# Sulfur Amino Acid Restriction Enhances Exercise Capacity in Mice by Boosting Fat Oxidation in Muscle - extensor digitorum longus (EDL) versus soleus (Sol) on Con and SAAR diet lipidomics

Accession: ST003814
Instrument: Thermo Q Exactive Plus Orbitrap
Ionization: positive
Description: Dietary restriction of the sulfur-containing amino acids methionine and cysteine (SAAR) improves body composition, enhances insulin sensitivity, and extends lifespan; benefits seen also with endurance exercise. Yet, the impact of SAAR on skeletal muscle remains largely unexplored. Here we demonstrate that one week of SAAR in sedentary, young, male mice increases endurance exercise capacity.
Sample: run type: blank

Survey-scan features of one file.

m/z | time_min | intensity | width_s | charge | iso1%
480.367 | 11.53 | 2.2e5 | 13 | 1 | 31
371.314 | 11.60 | 1.2e6 | 10 | 1 | 21
393.296 | 11.60 | 2.3e5 | 9 | 1 | 32
464.430 | 11.72 | 3.1e5 | 11 | 1 | 25
312.325 | 11.75 | 8.4e5 | 11 | 1 | 23
338.540 | 11.89 | 2.7e5 | 11 | 1 | 24
675.675 | 11.92 | 1.3e7 | 10 | 1 | 47
697.657 | 11.92 | 3.1e6 | 9 | 1 | 43
303.304 | 11.92 | 3.7e5 | 11 | 1 | 26
268.263 | 11.92 | 2.2e5 | 11 | - | -
338.340 | 11.94 | 9.9e7 | 11 | 1 | 24
360.322 | 11.94 | 2.0e7 | 11 | 1 | 23
321.314 | 11.94 | 2.8e6 | 11 | 1 | 22
383.398 | 11.94 | 8.5e5 | 11 | 1 | 26
875.211 | 11.94 | 7.0e5 | 11 | 1 | 44
750.599 | 11.94 | 6.0e5 | 11 | 1 | 47
423.213 | 11.94 | 4.2e5 | 176 | 1 | 28
376.296 | 11.94 | 3.3e5 | 11 | - | -
437.445 | 11.96 | 5.9e5 | 11 | 1 | 29
363.156 | 11.96 | 2.4e5 | 180 | 1 | 29
460.362 | 12.06 | 3.7e5 | 13 | 1 | 28
850.249 | 12.10 | 9.4e5 | 10 | 1 | 70
585.239 | 12.13 | 1.2e6 | 10 | 1 | 21
590.195 | 12.13 | 2.1e5 | 11 | - | -
695.677 | 12.22 | 2.4e5 | 10 | 1 | 50
637.623 | 12.25 | 3.3e6 | 11 | 1 | 44
724.727 | 12.25 | 9.1e5 | 10 | 1 | 52
716.228 | 12.25 | 3.0e5 | 10 | 1 | 60
738.744 | 12.25 | 2.9e5 | 11 | 1 | 58
710.712 | 12.25 | 2.1e5 | 11 | 1 | 51
657.592 | 12.34 | 1.6e7 | 11 | 1 | 49
744.696 | 12.34 | 5.3e6 | 11 | 1 | 53
679.573 | 12.34 | 2.3e6 | 11 | 1 | 47
756.696 | 12.34 | 1.6e6 | 13 | 1 | 56
702.645 | 12.34 | 1.6e6 | 11 | 1 | 49
715.644 | 12.34 | 1.5e6 | 11 | 1 | 50
730.680 | 12.34 | 1.5e6 | 13 | 1 | 50
758.712 | 12.34 | 1.5e6 | 13 | 1 | 54
739.644 | 12.34 | 4.2e5 | 11 | 1 | 48
753.660 | 12.34 | 3.2e5 | 11 | 1 | 50
802.702 | 12.34 | 2.4e5 | 11 | 1 | 54
716.664 | 12.34 | 2.1e5 | 10 | 1 | 59
639.580 | 12.37 | 7.7e5 | 11 | 1 | 55
674.618 | 12.37 | 4.4e5 | 11 | 1 | 50
366.372 | 12.39 | 9.2e5 | 10 | 1 | 22
419.314 | 12.46 | 6.2e5 | 33 | - | -
750.743 | 12.60 | 2.4e5 | 14 | 1 | 52
663.639 | 12.63 | 9.5e5 | 14 | 1 | 42
752.536 | 12.68 | 2.2e5 | 13 | 1 | 43
782.712 | 12.70 | 5.1e5 | 13 | 1 | 49
647.421 | 12.70 | 4.2e5 | 13 | 1 | 45
683.607 | 12.72 | 4.8e6 | 16 | 1 | 49
770.712 | 12.72 | 1.4e6 | 16 | 1 | 54
705.588 | 12.72 | 5.5e5 | 14 | 1 | 47
728.665 | 12.72 | 4.6e5 | 13 | 1 | 48
741.660 | 12.72 | 4.3e5 | 13 | 1 | 50
522.596 | 12.72 | 2.5e5 | 13 | 1 | 39
666.600 | 12.77 | 2.2e5 | 123 | - | -
671.608 | 12.80 | 5.6e5 | 13 | 1 | 43
924.268 | 12.80 | 5.6e5 | 10 | 1 | 87
362.338 | 12.87 | 2.4e5 | 10 | 1 | 26
340.356 | 12.89 | 2.3e6 | 10 | 1 | 24
366.372 | 12.99 | 2.0e6 | 11 | 1 | 24
649.401 | 12.99 | 4.1e5 | 10 | 1 | 40
388.354 | 12.99 | 2.9e5 | 11 | 1 | 26
696.474 | 13.01 | 3.3e5 | 9 | 1 | 37
665.654 | 13.13 | 2.6e7 | 11 | 1 | 46
752.759 | 13.13 | 6.5e6 | 10 | 1 | 53
766.774 | 13.13 | 2.1e6 | 10 | 1 | 53
738.743 | 13.13 | 1.5e6 | 10 | 1 | 50
723.707 | 13.13 | 1.3e6 | 8 | 1 | 44
764.758 | 13.13 | 1.1e6 | 13 | 1 | 49
782.769 | 13.13 | 6.6e5 | 13 | - | -
761.722 | 13.13 | 6.0e5 | 15 | 1 | 58
710.711 | 13.13 | 6.0e5 | 10 | 1 | 46
747.706 | 13.13 | 3.5e5 | 11 | 1 | 52
689.638 | 13.13 | 2.4e5 | 18 | - | -
810.764 | 13.13 | 2.3e5 | 10 | 1 | 53
613.270 | 13.15 | 4.0e6 | 10 | 1 | 27
618.226 | 13.15 | 5.5e5 | 8 | 1 | 22
647.641 | 13.15 | 4.4e5 | 13 | 1 | 52
830.732 | 13.22 | 8.8e5 | 15 | 1 | 55
723.579 | 13.22 | 3.2e5 | 13 | 1 | 59
858.763 | 13.22 | 3.0e5 | 15 | 1 | 64
685.623 | 13.25 | 1.1e8 | 11 | 1 | 48
772.727 | 13.25 | 2.2e7 | 15 | 1 | 53
707.604 | 13.25 | 1.4e7 | 14 | 1 | 49
730.680 | 13.25 | 7.7e6 | 14 | 1 | 52
786.742 | 13.25 | 7.5e6 | 14 | 1 | 52
743.675 | 13.25 | 5.4e6 | 17 | 1 | 48
667.611 | 13.25 | 5.0e6 | 11 | 1 | 46
702.647 | 13.25 | 4.5e6 | 11 | 1 | 49
767.675 | 13.25 | 2.2e6 | 14 | 1 | 50
781.691 | 13.25 | 1.7e6 | 13 | 1 | 48
384.325 | 13.25 | 9.6e5 | 11 | 1 | 24
816.717 | 13.25 | 6.2e5 | 21 | 1 | 53
716.664 | 13.25 | 5.9e5 | 15 | 1 | 50
386.340 | 13.25 | 4.1e5 | 14 | 1 | 37
812.721 | 13.25 | 2.6e5 | 15 | - | -
686.196 | 13.25 | 2.5e5 | 14 | 1 | 49
